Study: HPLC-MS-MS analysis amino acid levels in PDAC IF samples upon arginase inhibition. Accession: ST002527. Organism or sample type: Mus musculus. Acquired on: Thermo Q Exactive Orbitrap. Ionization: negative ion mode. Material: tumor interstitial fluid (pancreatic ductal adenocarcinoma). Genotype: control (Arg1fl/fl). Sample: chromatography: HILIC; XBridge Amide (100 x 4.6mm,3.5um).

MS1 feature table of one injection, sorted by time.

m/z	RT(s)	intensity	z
130.0806	543	6.7e4	-
213.0491	543	5.1e4	-
487.1782	543	4.9e4	-
253.0095	543	4.5e4	-
417.0251	543	3.0e4	-
175.0854	543	3.0e4	-
377.0858	545	5.1e5	1
323.0288	545	2.9e5	1
199.0014	545	2.9e5	-
115.0400	545	1.9e5	-
107.0390	545	1.7e5	-
329.0306	545	1.6e5	-
137.0965	545	1.4e5	-
142.9987	545	1.3e5	-
210.0285	545	1.3e5	-
253.0376	545	1.1e5	-
284.1476	545	8.1e4	-
322.1038	545	7.1e4	-
186.0383	545	7.0e4	-
175.0734	545	6.2e4	-
318.1429	545	5.7e4	-
110.0466	545	5.4e4	-
210.0651	545	4.9e4	-
282.2519	545	4.6e4	-
349.1144	545	4.6e4	-
227.1036	545	3.9e4	-
140.9864	545	3.7e4	-
164.0117	545	2.9e4	-
155.0828	545	2.7e4	-
162.0701	546	5.7e5	-
83.0254	546	2.9e5	-
127.0013	546	2.7e5	-
168.0779	546	2.5e5	-
155.0593	546	1.4e5	-
137.0357	546	1.2e5	-
300.0492	546	1.2e5	-
173.0044	546	1.1e5	-
172.9579	546	6.9e4	-
118.0802	546	6.8e4	-
266.9677	546	6.7e4	-
326.1110	546	6.2e4	-
126.9051	546	6.0e4	-
263.0664	546	4.5e4	-
166.9839	546	4.1e4	-
88.6346	546	3.6e4	-
120.0125	546	3.6e4	-
155.0464	546	3.5e4	-
227.0048	546	3.1e4	-
136.0516	546	2.8e4	-
142.0410	546	2.3e4	-
446.1519	548	2.8e5	-
162.0763	548	2.5e5	-
221.0666	548	2.4e5	-
431.1409	548	2.0e5	-
268.9832	548	1.7e5	-
158.9119	548	1.6e5	-
450.1590	548	1.6e5	-
229.0228	548	1.4e5	-
496.1781	548	1.0e5	-
272.0655	548	9.1e4	-
281.0877	548	8.0e4	-
387.1145	548	7.9e4	-
279.0802	548	7.4e4	-
251.0409	548	7.4e4	-
263.0770	548	6.2e4	-
247.0337	548	5.3e4	-
149.9945	548	4.8e4	-
366.9863	548	4.6e4	-
132.0667	548	3.7e4	-
156.0050	548	3.6e4	-
359.0860	548	3.2e4	-
116.0255	548	3.2e4	-
130.0591	548	2.8e4	-
202.0123	549	3.8e5	-
233.0301	549	9.4e4	-
92.9280	549	6.7e4	-
120.0167	549	6.7e4	-
180.0376	549	6.0e4	-
196.9942	549	5.6e4	-
245.0765	549	4.4e4	-
206.0193	551	2.5e5	-
375.0595	551	1.9e5	-
221.0306	551	1.8e5	-
252.0392	551	1.8e5	-
473.0362	551	6.2e4	-
276.0790	551	3.1e4	-
359.0282	551	3.0e4	-
215.0148	551	2.9e4	-
261.0502	552	2.2e5	-
265.0747	552	1.8e5	-
68.0142	552	1.4e5	-
499.1070	552	1.0e5	-
243.0276	552	8.9e4	-
439.0864	552	7.1e4	-
366.9605	552	5.3e4	-
403.1355	552	5.0e4	-
267.9632	552	4.8e4	-
216.0279	552	3.9e4	-
139.0513	552	3.6e4	-
319.0438	552	3.5e4	-
156.9390	554	2.6e5	-
89.0477	554	1.8e5	-
194.9369	554	1.6e5	-
326.9892	554	1.4e5	-
98.9558	554	4.4e4	-
87.0453	554	1.7e4	-
330.8703	555	1.4e5	-
157.4014	555	1.2e5	-
89.2007	555	6.6e4	-
232.8931	555	6.5e4	-
412.9571	555	5.5e4	-
60.0198	555	4.6e4	-
404.9167	555	4.4e4	-
157.0258	555	4.4e4	-
292.9141	555	4.3e4	-
189.0515	555	4.0e4	-
268.9469	555	3.9e4	-
143.0542	555	3.4e4	-
341.0049	555	3.2e4	-
154.0576	556	2.6e5	-
156.7836	556	2.4e5	-
97.9768	556	1.1e5	-
428.8472	556	7.1e4	-
424.9661	556	3.1e4	-
190.0242	556	2.0e4	-
338.9296	558	5.1e5	1
134.9436	558	4.3e5	-
240.9522	558	2.8e5	-
328.9007	558	2.6e5	-
333.0594	558	2.5e5	-
275.0883	558	2.3e5	-
310.9343	558	2.2e5	-
408.9116	558	2.0e5	-
172.0018	558	1.7e5	-
89.0468	558	1.5e5	-
426.8778	558	1.4e5	-
330.8981	558	1.1e5	-
313.0444	558	1.1e5	-
284.9785	558	9.9e4	-
314.9800	558	9.0e4	-
428.8747	558	8.9e4	-
230.9233	558	8.9e4	-
172.9858	558	8.5e4	-
228.0643	558	7.9e4	-
452.9020	558	6.1e4	-
201.0170	558	6.0e4	-
364.9453	558	4.8e4	-
410.9089	558	4.8e4	-
108.9019	558	4.5e4	-
480.9327	558	4.5e4	-
159.9652	558	4.4e4	-
431.0370	558	4.3e4	-
264.1086	558	3.9e4	-
354.9249	558	3.5e4	-
330.8795	558	2.3e4	-
137.9966	558	2.3e4	-
157.1973	559	3.5e5	-
436.9067	559	2.4e5	-
186.0173	559	2.3e5	-
156.7862	559	1.8e5	-
356.9410	559	1.4e5	-
454.9177	559	1.3e5	-
382.9559	559	8.9e4	-
158.9821	559	8.1e4	-
139.9758	559	8.1e4	-
128.9595	559	6.4e4	-
232.9207	559	5.3e4	-
158.9701	559	5.0e4	-
351.0002	559	4.7e4	-
136.9418	559	4.5e4	-
258.9637	559	4.3e4	-
353.2104	559	2.4e4	-
88.2383	559	2.0e4	-
143.9706	561	8.0e4	-
202.9389	561	4.7e4	-
157.0152	562	2.1e5	-
156.9727	562	9.1e4	-
118.9307	562	5.1e4	-
156.9802	564	2.4e5	-
157.0034	564	1.7e5	-
157.9104	564	1.2e5	-
340.9272	564	1.1e5	-
242.9500	564	5.2e4	-
157.0428	565	4.0e5	-
420.9327	565	2.4e5	-
392.9378	565	1.6e5	-
312.9264	565	1.5e5	-
157.4031	565	1.4e5	-
314.9237	565	6.2e4	-
412.9015	565	4.7e4	-
236.0651	565	4.5e4	-
119.0252	565	4.5e4	-
322.9555	567	5.3e5	-
156.9386	567	3.1e5	-
128.0046	567	1.9e5	-
215.0328	567	9.3e4	-
474.9411	567	8.7e4	-
91.0506	567	3.0e4	-
224.9782	568	4.0e5	-
157.0454	568	3.4e5	-
157.0124	568	2.5e5	-
294.9606	568	2.1e5	-
225.0615	568	1.7e5	-
156.5813	568	1.5e5	-
394.9303	568	1.3e5	-
366.9817	568	8.8e4	-
404.9587	569	4.2e5	-
296.9525	569	2.8e5	-
376.9641	569	2.5e5	-
486.9617	569	1.8e5	-
321.0803	569	1.6e5	-
351.0077	569	1.5e5	-
458.9670	569	1.2e5	-
269.0043	569	1.2e5	-
214.9496	569	8.2e4	-
127.0400	569	6.5e4	-
82.0033	571	3.0e5	-
256.2363	571	1.7e5	-
433.0109	571	9.8e4	-
476.9331	571	9.8e4	-
80.2513	571	4.6e4	-
141.0053	572	6.6e5	-
170.0436	572	3.6e5	-
360.9897	572	3.2e5	-
378.9557	572	2.7e5	-
278.9862	572	2.3e5	-
140.9797	572	1.6e5	-
141.0508	572	1.5e5	-
112.9857	572	1.4e5	-
298.9497	572	1.3e5	-
380.9533	572	9.7e4	-
471.9910	572	8.1e4	-
462.9561	572	6.6e4	-
102.9567	572	6.4e4	-
245.0762	572	5.1e4	-
442.9929	574	2.0e5	-
460.9591	574	1.4e5	-
223.3696	574	7.0e4	-
141.0325	575	3.7e5	-
117.9758	575	1.0e5	-
305.5820	575	4.9e4	-
140.6650	576	3.6e5	-
470.9876	576	3.2e5	-
418.3259	576	1.5e5	-
141.7986	576	1.5e5	-
223.0576	576	1.1e5	-
140.2416	578	1.3e5	-
304.9622	578	9.5e4	-
253.2173	578	6.3e4	-
406.0021	579	1.3e5	-
471.0343	581	6.4e5	-
335.0339	581	3.6e5	-
82.0033	581	3.6e5	-
127.9964	581	3.5e5	-
212.0903	581	1.5e5	-
185.0431	581	1.2e5	-
387.2329	581	8.5e4	-
389.9881	581	6.3e4	-
124.0016	582	6.6e5	-
362.9819	582	4.5e5	-
200.9726	582	1.3e5	-
462.9380	582	5.1e4	-
140.6683	584	5.9e5	-
140.2393	584	2.9e5	-
141.8003	584	2.8e5	-
417.0371	584	2.6e5	-
129.0195	584	1.1e5	-
196.0588	584	7.9e4	-
141.0276	585	5.7e5	-
82.0034	585	3.7e5	-
141.0015	585	3.6e5	-
172.0311	585	2.1e5	-
282.9755	585	1.9e5	-
308.0309	585	1.4e5	-
156.0278	586	1.9e5	-
129.0058	586	1.1e5	-
386.8203	586	8.1e4	-
305.0375	588	3.4e5	-
292.0108	588	2.4e5	-
140.6110	588	7.7e4	-
223.0086	589	5.9e5	-
253.0305	589	5.7e5	-
128.0046	589	5.3e5	-
427.0191	589	4.9e5	-
198.9754	589	3.4e5	-
387.0001	589	3.2e5	-
223.0053	589	2.1e5	-
259.0223	589	1.8e5	-
364.9612	589	1.8e5	-
76.2576	589	1.7e5	-
305.1644	589	1.3e5	-
96.7584	589	1.1e5	-
142.0514	589	8.8e4	-
280.9784	591	6.0e5	-
444.9849	591	3.5e5	-
198.0749	591	1.7e5	-
341.0254	591	1.0e5	-
239.0164	591	8.5e4	-
463.0120	591	7.5e4	-
66.0178	591	5.3e4	-
222.9293	592	1.5e5	-
155.0324	592	1.4e5	-
304.8773	592	1.3e5	-
223.3694	592	1.1e5	-
97.0265	592	1.1e5	-
222.6691	592	1.0e5	-
346.0191	592	9.9e4	-
305.5819	592	9.3e4	-
223.0109	593	4.0e5	-
141.3651	593	2.5e5	-
446.9642	593	1.4e5	-
158.9948	593	1.1e5	-
446.9817	593	1.1e5	-
492.9904	595	2.1e5	-
221.0667	595	1.0e5	-
223.0376	595	9.3e4	-
210.0385	595	4.9e4	-
141.0370	596	5.7e5	-
89.0276	596	1.7e5	-
364.9790	596	1.4e5	-
130.0515	596	9.5e4	-
282.9576	598	2.8e5	-
381.0095	598	1.5e5	-
143.0346	598	9.1e4	-
140.2396	599	2.9e5	-
304.8769	600	1.0e5	-
117.9758	600	7.7e4	-
296.9527	600	5.5e4	-
82.0034	602	2.8e5	-
140.2408	602	2.3e5	-
342.9791	602	5.8e4	-
223.1115	603	1.1e5	-
140.8427	605	3.5e5	-
260.9756	605	3.4e5	-
141.7994	605	3.1e5	-
141.0536	605	1.8e5	-
387.2336	605	4.8e4	-
380.9355	605	4.6e4	-
408.0034	606	2.1e5	-
185.0431	606	8.5e4	-
141.0291	607	4.1e5	-
490.0059	607	1.1e5	-
129.0058	607	8.9e4	-
89.0474	607	8.6e4	-
303.2330	607	8.2e4	-
253.2173	607	5.3e4	-
131.0717	607	5.2e4	-
326.0000	609	2.7e5	-
410.9877	609	2.3e5	-
121.0316	609	4.7e4	-
141.0347	610	4.8e5	-
222.9316	610	1.0e5	-
386.0215	610	8.9e4	-
122.0248	610	8.1e4	-
264.0158	610	7.0e4	-
141.9743	610	5.1e4	-
122.0226	612	6.2e4	-
223.3697	612	6.1e4	-
102.9566	612	5.1e4	-
417.3226	613	5.5e5	-
181.0093	613	2.8e5	-
389.2912	613	2.1e5	1
82.0034	613	2.0e5	-
305.0415	613	1.7e5	-
141.1931	614	6.2e5	-
99.0062	614	5.5e5	-
156.9972	614	9.8e4	-
156.0662	614	6.9e4	-
423.9772	614	6.7e4	-
298.9319	614	6.3e4	-
127.0402	614	5.4e4	-
365.2677	614	3.3e4	-
87.0454	614	2.8e4	-
304.0180	616	3.7e5	-
299.0063	616	1.5e5	-
144.0668	616	6.3e4	-
140.9702	617	5.1e5	-
89.0149	617	5.6e4	-
60.0045	617	1.5e4	-
89.0378	619	3.7e4	-
88.8491	619	3.2e4	-
140.6687	620	3.7e5	-
141.3679	620	3.4e5	-
141.0735	620	1.7e5	-
341.9743	620	6.9e4	-
113.0245	620	6.8e4	-
128.0718	620	5.2e4	-
180.0878	620	4.3e4	-
78.9592	621	2.8e5	-
125.0434	621	8.6e4	-
406.0864	621	7.9e4	-
89.1128	621	7.3e4	-
112.9224	621	3.3e4	-
346.0654	621	2.8e4	-
265.0747	623	4.3e5	-
120.0166	623	1.9e5	-
197.0486	623	9.7e4	-
428.0689	623	7.2e4	-
201.0201	623	6.4e4	-
215.0148	623	6.1e4	-
